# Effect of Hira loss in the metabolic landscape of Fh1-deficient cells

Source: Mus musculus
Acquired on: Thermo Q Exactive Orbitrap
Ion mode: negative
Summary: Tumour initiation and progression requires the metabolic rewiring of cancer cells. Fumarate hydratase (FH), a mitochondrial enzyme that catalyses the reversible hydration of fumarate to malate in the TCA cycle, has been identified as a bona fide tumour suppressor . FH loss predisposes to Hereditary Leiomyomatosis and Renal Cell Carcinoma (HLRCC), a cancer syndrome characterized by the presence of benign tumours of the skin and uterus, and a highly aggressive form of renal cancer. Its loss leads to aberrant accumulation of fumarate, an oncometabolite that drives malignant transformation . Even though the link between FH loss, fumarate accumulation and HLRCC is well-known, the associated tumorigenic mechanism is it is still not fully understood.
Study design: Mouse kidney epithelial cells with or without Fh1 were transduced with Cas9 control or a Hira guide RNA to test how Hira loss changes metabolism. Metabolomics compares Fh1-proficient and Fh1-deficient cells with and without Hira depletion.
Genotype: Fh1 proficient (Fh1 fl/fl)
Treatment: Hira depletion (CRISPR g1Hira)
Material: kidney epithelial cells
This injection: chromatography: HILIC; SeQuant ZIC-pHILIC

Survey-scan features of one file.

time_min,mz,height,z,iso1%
9.47,406.006,1.3e5,-,-
9.49,116.929,1.6e5,-,-
9.51,328.028,1.0e6,1,11
9.51,365.151,3.0e5,-,-
9.51,662.104,1.7e5,1,26
9.51,313.932,1.0e5,-,-
9.51,155.002,9.5e4,-,-
9.53,292.017,4.5e5,-,-
9.53,232.925,2.1e5,-,-
9.53,254.883,1.8e5,-,-
9.53,252.885,1.7e5,-,-
9.53,377.143,1.7e5,-,-
9.53,266.741,1.4e5,-,-
9.53,173.958,1.4e5,-,-
9.53,176.044,1.4e5,-,-
9.53,105.936,1.2e5,-,-
9.53,176.817,9.5e4,-,-
9.53,169.850,9.1e4,-,-
9.53,343.065,9.0e4,-,-
9.55,154.948,2.8e5,-,-
9.55,235.954,2.4e5,-,-
9.55,100.986,2.4e5,-,-
9.55,206.047,1.5e5,-,-
9.55,268.740,1.4e5,-,-
9.55,302.001,1.1e5,-,-
9.55,140.920,1.0e5,-,-
9.55,174.955,9.9e4,-,-
9.55,312.973,9.8e4,-,-
9.57,93.035,1.1e6,-,-
9.59,141.003,1.2e5,-,-
9.59,79.956,1.1e5,-,-
9.61,125.900,3.0e5,-,-
9.61,322.114,2.6e5,-,-
9.61,334.106,9.8e4,-,-
9.61,378.098,9.6e4,-,-
9.63,300.132,5.1e5,-,-
9.63,325.126,3.9e5,-,-
9.63,397.005,2.9e5,-,-
9.63,327.142,2.5e5,-,-
9.63,231.088,1.6e5,-,-
9.63,240.144,1.5e5,-,-
9.63,148.033,1.3e5,-,-
9.63,540.055,9.7e4,-,-
9.63,213.186,9.1e4,-,-
9.65,385.148,2.2e5,-,-
9.65,229.083,1.9e5,-,-
9.67,125.036,1.1e6,-,-
9.67,145.052,5.2e5,-,-
9.67,331.073,2.3e5,-,-
9.67,85.004,1.5e5,-,-
9.67,476.109,1.2e5,-,-
9.68,524.202,4.3e5,1,30
9.68,245.078,1.7e5,-,-
9.70,145.015,9.5e5,-,-
9.70,101.072,4.2e5,-,-
9.70,567.239,3.8e5,-,-
9.70,199.171,2.9e5,-,-
9.70,241.012,2.7e5,-,-
9.72,123.902,9.8e5,-,-
9.72,145.109,6.7e5,-,-
9.72,128.049,2.0e5,-,-
9.72,127.898,1.8e5,-,-
9.72,163.062,1.8e5,-,-
9.76,109.041,1.0e6,-,-
9.76,101.072,5.5e5,-,-
9.76,97.041,3.2e5,-,-
9.76,82.030,2.1e5,-,-
9.76,84.045,1.7e5,-,-
9.78,107.025,9.5e5,-,-
9.80,145.107,8.4e5,-,-
9.80,314.117,5.1e5,-,-
9.80,243.039,4.8e5,-,-
9.80,73.029,4.4e5,-,-
9.80,125.900,3.8e5,-,-
9.80,329.088,3.2e5,-,-
9.82,98.025,5.5e5,-,-
9.82,188.068,4.9e5,-,-
9.82,145.050,3.3e5,-,-
9.82,145.075,2.4e5,-,-
9.84,481.165,4.5e5,-,-
9.84,194.046,2.6e5,-,-
9.84,221.119,2.3e5,-,-
9.84,265.021,2.1e5,-,-
9.84,145.199,1.5e5,-,-
9.84,307.115,1.4e5,-,-
9.86,487.179,1.2e6,1,19
9.86,341.110,7.4e5,1,16
9.86,145.081,2.5e5,-,-
9.86,308.058,2.2e5,-,-
9.86,358.146,2.0e5,-,-
9.86,96.009,1.9e5,-,-
9.86,115.921,1.6e5,-,-
9.86,229.045,1.3e5,-,-
9.86,93.019,1.0e5,-,-
9.88,113.036,9.5e5,-,-
9.88,129.092,9.0e5,-,-
9.88,692.253,1.3e5,-,-
9.88,318.077,1.2e5,-,-
9.88,232.103,1.2e5,-,-
9.88,127.040,1.1e5,-,-
9.90,168.043,8.4e5,-,-
9.90,114.020,4.5e5,-,-
9.90,277.116,2.5e5,-,-
9.90,321.024,2.2e5,-,-
9.90,188.104,1.8e5,-,-
9.90,342.135,1.8e5,-,-
9.90,95.025,1.8e5,-,-
9.90,735.290,1.1e5,-,-
9.90,378.995,9.3e4,-,-
9.93,397.005,2.5e5,-,-
9.93,111.020,2.1e5,-,-
9.93,299.098,1.9e5,-,-
9.93,193.036,1.4e5,-,-
9.93,78.959,1.0e5,-,-
9.93,228.052,1.0e5,-,-
9.93,185.094,9.3e4,-,-
9.95,305.012,3.9e5,-,-
9.97,167.054,9.8e4,-,-
9.99,325.126,8.9e5,-,-
9.99,132.868,5.0e5,-,-
9.99,246.058,4.6e5,-,-
9.99,134.865,3.2e5,-,-
9.99,180.067,1.3e5,-,-
9.99,123.020,9.3e4,-,-
10.03,222.792,1.7e5,-,-
10.03,178.816,1.3e5,-,-
10.03,206.047,1.1e5,-,-
10.03,268.740,1.1e5,-,-
10.03,365.151,8.6e4,-,-
10.05,403.557,4.6e5,-,-
10.05,808.120,2.4e5,1,35
10.05,74.991,1.5e5,-,-
10.05,334.106,1.2e5,-,-
10.07,74.025,8.3e5,-,-
10.07,328.028,3.4e5,-,-
10.07,254.883,2.8e5,-,-
10.07,252.885,2.5e5,-,-
10.07,185.065,1.5e5,-,-
10.07,266.741,1.1e5,-,-
10.07,377.143,1.1e5,-,-
10.09,235.954,3.5e5,-,-
10.09,154.948,2.4e5,-,-
10.09,292.017,2.0e5,-,-
10.09,311.101,1.9e5,-,-
10.09,173.958,1.5e5,-,-
10.09,343.066,1.3e5,-,-
10.09,174.955,1.1e5,-,-
10.09,94.993,1.0e5,-,-
10.09,166.062,9.8e4,-,-
10.09,172.062,9.5e4,-,-
10.11,199.062,5.8e5,-,-
10.11,164.036,3.8e5,-,-
10.11,210.932,3.1e5,-,-
10.11,189.077,2.6e5,-,-
10.11,172.993,2.4e5,-,-
10.11,242.104,2.1e5,-,-
10.11,171.078,1.8e5,-,-
10.11,214.072,1.8e5,-,-
10.11,217.049,1.2e5,-,-
10.11,312.973,1.2e5,-,-
10.11,313.932,1.1e5,-,-
10.11,261.056,1.1e5,-,-
10.11,174.947,1.1e5,-,-
10.11,247.991,1.1e5,-,-
10.11,170.102,1.0e5,-,-
10.11,325.185,1.0e5,-,-
10.11,174.077,9.8e4,-,-
10.11,187.098,9.7e4,-,-
10.13,208.935,8.9e5,-,-
10.13,136.992,8.2e5,-,-
10.13,194.906,7.8e5,-,-
10.13,293.177,7.1e5,-,-
10.13,304.062,6.9e5,1,13
10.13,187.061,6.2e5,-,-
10.13,159.066,4.5e5,-,-
10.13,80.917,4.5e5,-,-
10.13,78.919,4.1e5,-,-
10.13,232.925,3.2e5,-,-
10.13,240.088,3.0e5,-,-
10.13,201.041,3.0e5,-,-
10.13,225.077,2.9e5,-,-
10.13,196.055,2.9e5,-,-
10.13,176.057,2.7e5,-,-
10.13,215.033,2.5e5,-,-
10.13,259.083,2.0e5,-,-
10.13,226.109,2.0e5,-,-
10.13,238.128,1.9e5,-,-
10.13,183.083,1.9e5,-,-
10.13,176.844,1.8e5,-,-
10.13,220.029,1.6e5,-,-
10.13,220.793,1.5e5,-,-
10.13,248.033,1.4e5,-,-
10.13,270.099,1.3e5,-,-
10.13,137.987,1.3e5,-,-
10.13,191.057,1.2e5,-,-
10.13,327.109,1.1e5,-,-
10.13,149.097,1.0e5,-,-
10.13,110.976,1.0e5,-,-
10.13,272.884,9.8e4,-,-
10.13,195.906,9.8e4,-,-
10.13,295.083,9.7e4,-,-
10.13,141.056,9.2e4,-,-
10.13,209.935,8.9e4,-,-
10.15,215.057,1.2e6,-,-
10.15,239.141,9.4e5,1,17
10.15,229.072,5.8e5,-,-
10.15,154.037,4.6e5,-,-
10.15,185.046,4.4e5,-,-
10.15,213.078,3.6e5,-,-
10.15,116.929,3.2e5,-,-
10.15,310.130,3.2e5,-,-
10.15,215.093,2.8e5,-,-
10.15,203.057,2.7e5,-,-
10.15,311.115,2.4e5,-,-
10.15,299.025,2.3e5,-,-
10.15,231.088,2.1e5,-,-
10.15,143.072,1.9e5,-,-
10.15,245.067,1.8e5,-,-
10.15,211.062,1.8e5,-,-
10.15,224.093,1.7e5,-,-
10.15,254.104,1.7e5,-,-
10.15,155.002,1.4e5,-,-
10.15,417.181,1.3e5,-,-
10.15,169.850,1.3e5,-,-
10.15,194.119,1.2e5,-,-
10.15,386.183,1.2e5,-,-
10.15,262.145,1.2e5,-,-
10.15,286.913,9.8e4,-,-
10.15,311.169,9.5e4,-,-
10.15,272.115,9.5e4,-,-
10.15,212.057,9.3e4,-,-
10.15,111.045,9.2e4,-,-
10.15,166.023,9.2e4,-,-
10.15,168.067,9.1e4,-,-
10.15,122.033,8.8e4,-,-
10.17,279.000,5.3e5,1,21
10.17,355.979,4.4e5,-,-
10.17,241.072,4.2e5,-,-
10.17,329.125,3.6e5,1,18
10.17,269.104,3.1e5,-,-
10.17,286.061,2.5e5,-,-
10.17,239.093,2.5e5,-,-
10.17,127.077,2.4e5,-,-
10.17,444.200,2.3e5,-,-
10.17,239.112,2.2e5,-,-
10.17,296.114,2.1e5,-,-
10.17,115.921,2.0e5,-,-
10.17,170.083,1.8e5,-,-
10.17,377.003,1.8e5,-,-
10.17,102.020,1.7e5,-,-
10.17,113.061,1.6e5,-,-
10.17,199.098,1.6e5,-,-
10.17,224.791,1.4e5,-,-
10.17,264.109,1.2e5,-,-
10.17,188.093,1.2e5,-,-
10.17,186.077,1.1e5,-,-
10.17,407.125,1.0e5,-,-
10.17,315.109,1.0e5,-,-
10.17,176.818,9.7e4,-,-
10.18,72.009,1.2e6,-,-
10.18,309.110,7.7e5,1,12
10.18,284.099,5.8e5,-,-
10.18,201.077,4.3e5,-,-
10.18,286.115,4.1e5,-,-
10.18,216.088,4.1e5,-,-
10.18,279.998,3.8e5,-,-
10.18,182.013,3.7e5,-,-
10.18,227.093,3.4e5,-,-
10.18,175.061,3.3e5,-,-
10.18,294.101,2.7e5,-,-
10.18,133.015,2.6e5,-,-
10.18,181.062,1.6e5,-,-
10.18,245.104,1.5e5,-,-
10.18,158.046,1.5e5,-,-
10.18,328.156,1.3e5,-,-
10.18,293.080,1.3e5,-,-
10.18,337.968,1.3e5,-,-
10.18,294.180,1.2e5,-,-
10.18,251.035,1.2e5,-,-
10.18,155.072,1.1e5,-,-
10.18,187.025,1.1e5,-,-
10.18,301.130,1.1e5,-,-
10.18,223.134,9.9e4,-,-
10.18,128.072,9.9e4,-,-
10.18,333.060,9.5e4,-,-
10.18,334.072,9.0e4,-,-
10.20,217.064,1.2e6,-,-
10.20,315.124,4.4e5,-,-
10.20,321.131,3.2e5,-,-
10.20,164.002,2.1e5,-,-
10.20,362.104,1.5e5,-,-
10.20,209.078,1.4e5,-,-
10.20,486.247,1.3e5,-,-
10.20,145.992,1.2e5,-,-
10.20,307.167,1.2e5,-,-
10.20,145.124,1.1e5,-,-
10.20,292.085,1.0e5,-,-
10.20,258.099,9.8e4,-,-
10.20,173.082,9.7e4,-,-
10.20,293.104,9.6e4,-,-
10.20,171.030,9.6e4,-,-
10.20,252.063,9.0e4,-,-
10.20,261.114,8.8e4,-,-
10.22,216.068,3.0e5,-,-
10.22,105.032,1.9e5,-,-
10.22,446.153,1.7e5,-,-
10.22,111.009,1.6e5,-,-
10.22,257.067,1.4e5,-,-
10.22,216.060,1.4e5,-,-
10.22,246.018,1.2e5,-,-
10.22,202.073,1.2e5,-,-
10.22,210.077,1.0e5,-,-
10.22,142.917,8.8e4,-,-
10.24,96.970,1.1e6,-,-
10.24,265.149,5.5e5,-,-
10.24,285.987,2.6e5,-,-
10.24,326.125,2.1e5,-,-
10.24,217.072,1.7e5,-,-
10.24,259.058,1.6e5,-,-
10.24,158.054,1.4e5,-,-
10.24,174.049,1.3e5,-,-
10.24,273.071,1.2e5,-,-
10.24,189.060,1.1e5,-,-
10.24,230.075,9.8e4,-,-
10.26,99.045,1.3e5,-,-
10.26,419.012,1.2e5,-,-
10.26,88.988,1.1e5,-,-
10.26,307.034,1.1e5,-,-
10.26,171.020,9.6e4,-,-
10.28,320.012,6.5e5,-,-
10.28,189.041,6.0e5,-,-
10.28,152.003,3.0e5,-,-
10.28,305.100,2.6e5,-,-
10.28,397.989,2.2e5,-,-
10.28,488.163,1.8e5,-,-
10.28,461.161,1.7e5,-,-
10.28,277.051,1.7e5,-,-
10.28,88.004,1.4e5,-,-
10.28,324.094,1.4e5,-,-
10.28,539.148,1.3e5,-,-
10.28,359.170,1.1e5,-,-
10.30,379.137,2.5e5,-,-
10.30,217.083,2.1e5,-,-
10.30,123.057,1.4e5,-,-
10.30,126.905,1.3e5,-,-
10.30,133.087,1.2e5,-,-
10.30,406.003,1.0e5,-,-
10.32,388.001,3.2e5,-,-
10.32,664.120,2.9e5,-,-
10.32,386.004,2.6e5,-,-
10.32,343.068,1.3e5,-,-
10.32,217.036,1.1e5,-,-
10.32,421.158,1.0e5,-,-
10.32,79.956,1.0e5,-,-
10.34,346.057,1.2e6,1,11
10.34,74.024,9.2e5,-,-
10.34,446.092,5.9e5,1,14
10.34,254.079,1.7e5,-,-
10.34,444.076,1.5e5,-,-
10.34,153.036,1.4e5,-,-
10.34,243.028,9.8e4,-,-
10.36,824.250,1.6e5,-,-
10.36,207.103,1.5e5,-,-
10.36,249.150,1.4e5,-,-
10.36,223.029,1.3e5,-,-
10.36,306.215,1.3e5,-,-
10.36,478.082,1.2e5,-,-
10.38,225.100,2.9e5,-,-
10.38,134.061,2.4e5,-,-
10.38,306.049,2.2e5,-,-
10.38,653.142,1.3e5,-,-
10.38,342.083,1.2e5,-,-
10.38,179.046,1.0e5,-,-
10.40,521.134,8.7e5,1,22
10.40,517.166,4.2e5,1,17
10.40,306.101,3.4e5,-,-
10.40,262.087,1.7e5,-,-
10.40,155.035,1.5e5,-,-
10.40,177.034,1.4e5,-,-
10.40,135.541,1.4e5,-,-
10.40,78.959,1.4e5,-,-
10.42,76.771,1.4e5,-,-
10.42,153.533,1.2e5,-,-
10.43,328.059,8.7e5,1,9
10.43,146.064,4.7e5,-,-
10.43,288.067,3.6e5,-,-
10.43,260.089,1.6e5,-,-
10.43,228.100,1.5e5,-,-
10.43,137.025,1.5e5,-,-
10.45,540.055,1.1e6,-,-
10.45,218.067,9.4e5,1,13
10.45,245.079,3.5e5,-,-
10.45,404.054,2.5e5,-,-
10.45,205.160,1.6e5,-,-
10.47,306.063,8.6e5,-,-
10.47,809.158,4.4e5,-,-
10.47,85.029,4.3e5,-,-
10.47,129.020,4.1e5,-,-
10.47,635.144,3.9e5,-,-
10.47,306.221,1.8e5,-,-
